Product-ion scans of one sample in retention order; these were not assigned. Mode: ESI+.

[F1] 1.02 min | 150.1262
strong (>30%): 134.0981 135.1042
medium (5-30%): 104.0093 106.0641 107.0719 110.0598 120.0824 122.0402 122.0974 134.9398 136.1107

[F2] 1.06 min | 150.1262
strong (>30%): 134.0958 135.1039
medium (5-30%): 90.9750 105.0144 108.0812 120.0811 135.9967 136.0146 136.1095 150.1244
weak (<5%): 136.8189

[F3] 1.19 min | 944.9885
strong (>30%): 617.9328 628.9045 672.2595 708.7169 745.4302 817.0978 944.9814
medium (5-30%): 901.8348 922.7469

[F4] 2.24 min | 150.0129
strong (>30%): 135.1033
medium (5-30%): 93.0711 99.0308 108.0936 110.0056 114.9590 115.9593 120.0783 122.0160 124.0091 134.0986 136.1048 136.9283 142.9668

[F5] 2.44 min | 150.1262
strong (>30%): 135.1038
medium (5-30%): 96.0863 116.9262 120.0820 122.0995 124.0202 134.0980 134.9374 135.1733 136.1047 137.1053 148.1141 150.1251
weak (<5%): 122.0160 136.9376

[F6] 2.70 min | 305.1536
strong (>30%): 305.1577
medium (5-30%): 91.0548 129.0096 164.0184 164.9194 175.0480 179.9054 184.9856 187.0267 194.1119 202.1683 211.9560 234.0215 237.8825 246.8893 252.0097 262.0374 263.9125 290.9134

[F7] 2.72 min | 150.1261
strong (>30%): 120.0806 134.0948 135.1037
medium (5-30%): 91.0585 100.9311 106.0672 116.9261 116.9799 117.0703 119.0684 121.0922 122.0951 134.1318 135.0368 136.1050 150.1242

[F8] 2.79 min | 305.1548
strong (>30%): 305.1551
medium (5-30%): 111.1167 126.0184 129.1022 168.9924 173.0079 175.9364 176.8800 189.0241 190.8728 195.0056 202.0832 208.0336 209.8690 219.0757 220.9058 225.1321 233.9360 262.9238 263.1175 283.0945 283.1548

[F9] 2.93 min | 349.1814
strong (>30%): 349.1826
medium (5-30%): 83.9306 122.0754 127.9066 136.1214 153.9002 161.0145 187.9124 199.0507 202.0976 216.1021 219.1289 219.9576 224.9174 227.9000 234.9602 239.0319 252.9426 254.9184 259.0851 262.1566 293.1683

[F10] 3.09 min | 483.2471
strong (>30%): 131.0813 157.0968 185.0946 228.1314 379.1803
medium (5-30%): 167.0370 215.0980 229.1377 229.1724 248.1384 275.8880 282.1076 283.1230 308.1191 312.1813 324.1464 325.1588 335.1770 340.1770 353.1759 369.6761 382.1741

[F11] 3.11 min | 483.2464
strong (>30%): 131.0816 157.0954 185.0902 228.1340 325.1481
medium (5-30%): 213.0881 216.1019 217.1007 227.0973 229.1362 241.1132 328.9091 369.6686 384.8596 395.3507 418.7330 419.3930 439.2263 440.2404 451.8240 468.2792 474.7571

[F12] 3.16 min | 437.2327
strong (>30%): 437.2386
medium (5-30%): 110.0768 120.0851 129.1048 163.1202 178.8872 190.0521 209.1063 213.1141 244.8582 248.9172 249.0710 258.9606 265.0944 279.8565 283.1958 319.8842 321.1313 336.3835 343.0964 373.2059 379.1697

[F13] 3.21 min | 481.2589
strong (>30%): 481.2597
medium (5-30%): 104.1047 120.0760 133.0599 157.1015 183.1548 189.9035 194.1173 199.0646 202.0719 285.8538 304.8893 313.1738 342.8450 359.1678 365.1595 382.2014 410.0269 413.0145 420.2045 425.2292 449.8168

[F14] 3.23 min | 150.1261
strong (>30%): 134.0954 135.1043 136.1088
medium (5-30%): 91.0586 93.0712 106.0633 107.0796 108.0834 109.0913 117.0598 120.0820 122.1107 130.0652 134.1182 135.1411 136.8213 148.1870 150.1288

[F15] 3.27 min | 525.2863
strong (>30%): 525.2891
medium (5-30%): 116.0672 128.1072 129.0957 142.0524 157.0919 163.0007 176.0318 229.1428 260.1437 265.1526 322.9455 334.8995 336.9933 345.9371 360.3766 369.3978 388.1235 395.1696 426.0596 429.8803 505.0344

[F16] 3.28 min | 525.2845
strong (>30%): 525.2911
medium (5-30%): 126.0613 129.1002 136.0496 211.1458 230.0987 231.0718 241.0920 242.0107 266.1061 272.9117 273.8956 275.2080 295.0732 328.2098 334.1713 378.9214 392.8781 398.8135 432.8521 435.0743 502.8048

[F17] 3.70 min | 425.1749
strong (>30%): 112.1174 116.0712 151.0274 168.0726 173.0812 249.2399 291.1269 298.0857 298.1092 306.1519 310.1485 326.1535 328.1513 332.1472 336.8864 340.1490 346.3878 366.6783 367.6508 367.8645 385.2499 399.1704

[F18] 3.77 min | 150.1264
strong (>30%): 120.0797 134.0963 135.1035 136.1053
medium (5-30%): 91.0549 92.0604 93.0656 94.0801 97.9901 106.0777 136.8564 150.1261
weak (<5%): 137.1476

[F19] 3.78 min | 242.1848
strong (>30%): 112.9559 114.9550 116.0179 119.9630 136.9356 147.0287 151.1110 155.0011 157.0794 160.9921 168.0602 172.1061 181.1167 186.9155 188.9590 193.1927 195.1590 201.9734 220.1612 220.8680 222.9105 234.1785

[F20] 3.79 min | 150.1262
strong (>30%): 134.0959 135.1032
medium (5-30%): 105.0551 106.0659 107.0754 108.0771 109.9430 116.9348 120.0833 122.0908 132.0792 133.0711 136.1069 148.1093 150.1268
weak (<5%): 119.0707 136.8491

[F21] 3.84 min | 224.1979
strong (>30%): 224.2013
medium (5-30%): 95.0729 98.9855 101.9517 113.1061 117.9875 120.9939 138.1317 142.9759 148.0805 151.0376 154.0659 164.9374 180.1697 183.9506 196.1638 207.1395 208.2129 209.0860 210.1851 215.1963 222.2157

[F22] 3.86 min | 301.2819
strong (>30%): 210.2206 211.2217
medium (5-30%): 91.0531 100.1114 103.1246 124.1093 127.0083 132.9594 143.1648 167.1380 168.0036 171.9344 184.9563 190.9148 206.9250 214.9165 216.9490 227.2371 238.8911 244.1085 245.9122 246.1526

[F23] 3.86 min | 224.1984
strong (>30%): 224.2001
medium (5-30%): 101.9516 116.9696 119.9606 122.9459 131.1208 152.9590 154.1377 156.9798 158.9709 167.1097 176.9707 180.9482 183.9887 185.0809 196.1669 201.1825 210.1854 211.2040 215.1937 222.1893 222.2200

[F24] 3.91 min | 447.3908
strong (>30%): 447.3961
medium (5-30%): 109.9808 121.0706 141.0532 144.0900 179.9095 222.1920 224.2011 225.0580 226.2119 234.1772 237.2142 238.2176 256.9086 268.8763 273.8957 292.0317 350.8852 359.2516 363.8646 429.3941 445.2960

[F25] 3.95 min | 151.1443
strong (>30%): 112.1128 135.1051
medium (5-30%): 95.0845 97.0702 97.1016 98.0936 103.1345 107.0864 111.1071 116.9351 116.9758 132.0840 134.0995 136.1060 137.1172
weak (<5%): 96.0650 104.0074 110.0224 121.0815 126.9721 130.0153 134.9377

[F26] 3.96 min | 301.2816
strong (>30%): 224.2365 225.2415
medium (5-30%): 156.1715 165.0448 224.2048 238.1130 241.2576
weak (<5%): 98.0984 109.0664 109.0975 118.0632 131.0020 140.1493 157.1757 194.9392 198.9162 214.0795 214.9161 218.9200 226.2461 268.9740 284.2507

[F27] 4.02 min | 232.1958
strong (>30%): 209.1948 223.1917
medium (5-30%): 194.1901 195.1774 196.1699 208.2063 210.1850 224.1977
weak (<5%): 97.9900 110.0934 125.1043 125.1194 143.0050 147.1327 160.1452 166.1604 194.9947 206.1890 207.1909 214.1857 220.1997 222.1865

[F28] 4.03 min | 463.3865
strong (>30%): 463.3886
medium (5-30%): 120.0806 210.1030 216.0788 237.1128 238.1835 249.0770 249.1461 267.9011 284.1172 284.7650 289.0834 306.2395 315.2464 330.1197 331.9592 373.1901 398.8928 445.3823 447.1705 447.3734 461.4193

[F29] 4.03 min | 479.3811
strong (>30%): 444.3706 461.3728 479.3822
medium (5-30%): 159.0835 162.9447 182.0793 222.1858 223.1956 254.1183 260.0343 315.0506 344.9454 367.1712 379.4599 415.0439 419.2101 432.8435 443.3555 449.9102 461.4400 462.3853 463.3787

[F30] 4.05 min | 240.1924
strong (>30%): 194.1879 195.1892 208.1887 209.1873 220.1789 222.1851
medium (5-30%): 97.1034 108.0647 128.0642 135.9450 151.0715 159.1310 160.9841 171.1154 173.0080 180.1520 198.0439 199.0619 201.9560 216.1945 220.2062 240.1945

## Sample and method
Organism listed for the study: Scleractinia
Mass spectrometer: maXis
Preparation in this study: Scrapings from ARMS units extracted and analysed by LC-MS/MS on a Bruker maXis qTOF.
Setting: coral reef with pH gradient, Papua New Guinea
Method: maXis qTOF LC-MS
Material: ARMS unit scrapings
Dataset: Papua New Guinea pH gradient ARMS
Repository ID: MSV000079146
